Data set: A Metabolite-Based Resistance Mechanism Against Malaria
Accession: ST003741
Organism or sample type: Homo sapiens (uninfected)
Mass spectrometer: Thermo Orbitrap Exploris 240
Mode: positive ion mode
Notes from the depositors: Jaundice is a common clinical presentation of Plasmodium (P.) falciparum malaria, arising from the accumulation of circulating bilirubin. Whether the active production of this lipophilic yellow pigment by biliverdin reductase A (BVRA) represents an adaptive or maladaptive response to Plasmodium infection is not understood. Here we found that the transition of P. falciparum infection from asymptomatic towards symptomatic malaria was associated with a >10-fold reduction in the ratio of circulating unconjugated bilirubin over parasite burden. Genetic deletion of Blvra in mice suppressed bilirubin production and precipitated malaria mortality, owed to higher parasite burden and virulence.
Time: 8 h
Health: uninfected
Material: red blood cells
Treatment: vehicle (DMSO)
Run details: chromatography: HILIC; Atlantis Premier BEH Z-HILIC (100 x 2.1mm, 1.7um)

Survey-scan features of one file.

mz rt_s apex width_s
840.5555 801 6.7e4 14
721.0961 801 5.5e4 13
89.0973 802 4.4e5 10
797.9476 802 8.7e4 5
613.1582 802 8.0e4 123
840.3875 802 7.6e4 16
74.0983 802 7.4e4 3
799.1577 802 7.2e4 7
759.5013 802 5.4e4 8
797.4231 803 1.2e5 6
175.1148 803 6.2e4 7
130.0860 804 3.5e5 7
169.0945 804 1.1e5 7
136.1062 804 1.0e5 7
799.0529 804 5.8e4 11
838.7205 805 8.9e4 13
799.1055 805 8.3e4 6
802.4189 806 6.6e4 7
842.4993 807 8.4e4 21
837.9957 807 5.4e4 15
118.0860 808 4.6e5 196
796.2627 809 1.1e5 15
798.1049 809 9.6e4 4
889.9989 810 6.8e4 9
142.9478 810 5.8e4 35
846.7756 811 1.2e5 7
840.6648 811 7.2e4 11
893.2350 811 6.6e4 9
233.1857 811 5.5e4 45
194.1172 812 4.3e5 95
205.1179 812 1.3e5 6
757.5518 812 1.1e5 9
896.2915 812 7.9e4 8
721.3824 812 7.1e4 8
721.0959 812 6.3e4 8
848.8309 812 6.1e4 8
846.5526 812 5.6e4 7
425.1960 813 1.2e5 10
757.6014 813 9.1e4 19
799.5276 813 9.0e4 12
262.1394 813 8.6e4 10
842.4438 813 8.3e4 9
275.9341 813 8.2e4 47
241.0308 813 7.7e4 7
249.0450 813 7.7e4 6
796.3185 813 6.6e4 4
262.9065 813 6.5e4 17
842.2222 813 6.1e4 9
721.1921 814 8.4e4 9
798.9998 814 6.4e4 12
846.7205 815 1.1e5 14
349.2077 815 9.7e4 6
838.6651 815 8.8e4 8
857.5692 815 6.4e4 5
796.4200 815 5.9e4 13
759.2507 815 9.5e4 6
489.1140 815 9.0e4 7
800.0475 815 5.6e4 8
337.1713 817 1.5e5 14
838.1639 819 6.5e4 7
896.7632 820 7.7e4 6
759.5519 820 7.7e4 9
721.4782 821 8.8e4 10
897.7622 822 9.1e4 6
374.3008 822 8.0e4 11
218.2223 822 7.7e4 19
797.5793 822 7.0e4 12
898.8206 822 6.8e4 8
838.2210 822 6.2e4 5
857.4685 822 5.9e4 10
351.2056 823 1.5e5 7
846.8317 823 1.3e5 10
837.9957 823 1.0e5 13
798.4737 823 9.5e4 8
840.1655 823 8.5e4 11
800.1546 823 7.8e4 6
838.6060 823 7.3e4 5
688.5469 823 6.3e4 6
887.4077 823 5.7e4 8
896.5861 824 1.6e5 10
796.2633 824 1.4e5 8
721.4306 824 1.0e5 14
888.2318 824 8.7e4 7
840.8874 824 8.2e4 19
799.5814 824 8.0e4 10
793.9969 824 6.4e4 17
837.9394 824 5.8e4 13
133.0932 824 5.5e4 5
840.4429 825 1.7e5 9
891.5834 825 1.2e5 3
841.8872 825 9.4e4 6
840.7225 825 8.5e4 29
385.1453 825 8.2e4 6
797.8944 825 7.4e4 11
798.0003 825 7.2e4 13
275.0376 825 7.1e4 10
277.1043 825 5.6e4 17
72.0806 826 4.3e5 9
225.1264 826 3.1e5 114
890.4103 826 2.8e5 5
129.1384 826 2.6e5 7
893.4121 826 1.3e5 16
889.7035 826 1.1e5 6
842.5549 826 1.0e5 9
134.0940 826 9.9e4 7
896.8206 826 9.8e4 12
894.1147 826 9.8e4 11
483.1220 826 9.6e4 7
138.1137 826 9.1e4 7
723.1926 826 7.8e4 13
805.5823 826 7.0e4 14
155.0788 826 7.0e4 9
793.9444 826 6.9e4 5
321.1063 826 6.7e4 6
235.0220 826 6.3e4 8
265.1868 826 6.0e4 4
886.5833 826 5.5e4 8
886.5265 826 5.4e4 9
843.6108 827 2.4e5 5
799.3696 827 2.0e5 5
896.5275 827 1.6e5 7
721.3827 827 1.5e5 14
147.1620 827 1.4e5 6
799.3165 827 1.3e5 9
893.5869 827 1.1e5 7
794.6832 827 1.0e5 14
799.0526 827 1.0e5 6
373.0143 827 9.4e4 12
842.6098 827 8.8e4 20
799.6322 827 8.0e4 16
723.3829 827 7.6e4 7
177.0608 827 7.0e4 8
841.9990 827 7.0e4 10
791.5792 827 6.9e4 7
112.1119 827 6.8e4 5
721.1442 827 6.7e4 7
892.9979 827 6.4e4 8
848.1121 827 6.1e4 6
103.1227 827 5.9e4 35
839.9964 827 5.6e4 14
840.9438 827 1.9e5 10
799.1057 827 1.5e5 12
846.6643 827 1.1e5 7
799.7376 827 9.8e4 17
893.4699 827 8.4e4 12
802.4197 827 7.8e4 10
892.8767 827 7.7e4 6
721.0471 827 6.1e4 4
796.0509 827 5.5e4 8
847.1114 827 5.4e4 7
843.7226 828 2.6e5 10
846.7755 828 1.9e5 5
838.7754 828 1.6e5 10
842.7747 828 1.2e5 7
721.0964 828 1.1e5 9
797.7904 828 8.3e4 7
838.7207 828 7.6e4 12
893.9356 828 7.5e4 13
891.4698 828 7.0e4 10
842.3887 829 1.1e5 15
756.9999 829 7.9e4 10
891.6434 829 6.4e4 11
759.1495 830 8.7e4 15
837.8866 830 6.8e4 6
794.9992 830 6.6e4 7
798.0506 830 6.0e4 5
796.1051 831 1.2e5 9
802.3152 831 8.7e4 7
844.8310 831 8.0e4 4
374.3008 831 7.6e4 43
794.5226 831 7.3e4 16
798.3678 832 1.3e5 5
798.1575 832 1.2e5 11
850.2795 832 7.3e4 9
842.6671 832 7.3e4 20
887.9390 832 6.7e4 7
798.5260 832 6.6e4 15
760.1989 832 5.6e4 7
798.2116 833 1.1e5 10
236.9566 833 6.2e4 22
802.5255 834 9.2e4 8
347.1668 834 9.0e4 7
802.2612 835 7.0e4 26
758.3010 835 5.5e4 8
838.0536 836 9.8e4 13
756.4499 836 9.2e4 5
838.2734 836 8.3e4 16
843.3292 836 7.9e4 6
837.2788 836 7.0e4 10
892.4096 836 6.3e4 7
844.7747 836 5.5e4 11
375.3211 837 1.4e5 65
505.1527 837 1.1e5 9
802.2086 837 7.5e4 11
335.1920 838 1.8e5 6
844.7182 838 6.8e4 14
896.8792 838 6.3e4 6
850.1675 839 9.3e4 6
838.1078 839 8.6e4 19
74.0970 840 2.1e5 6
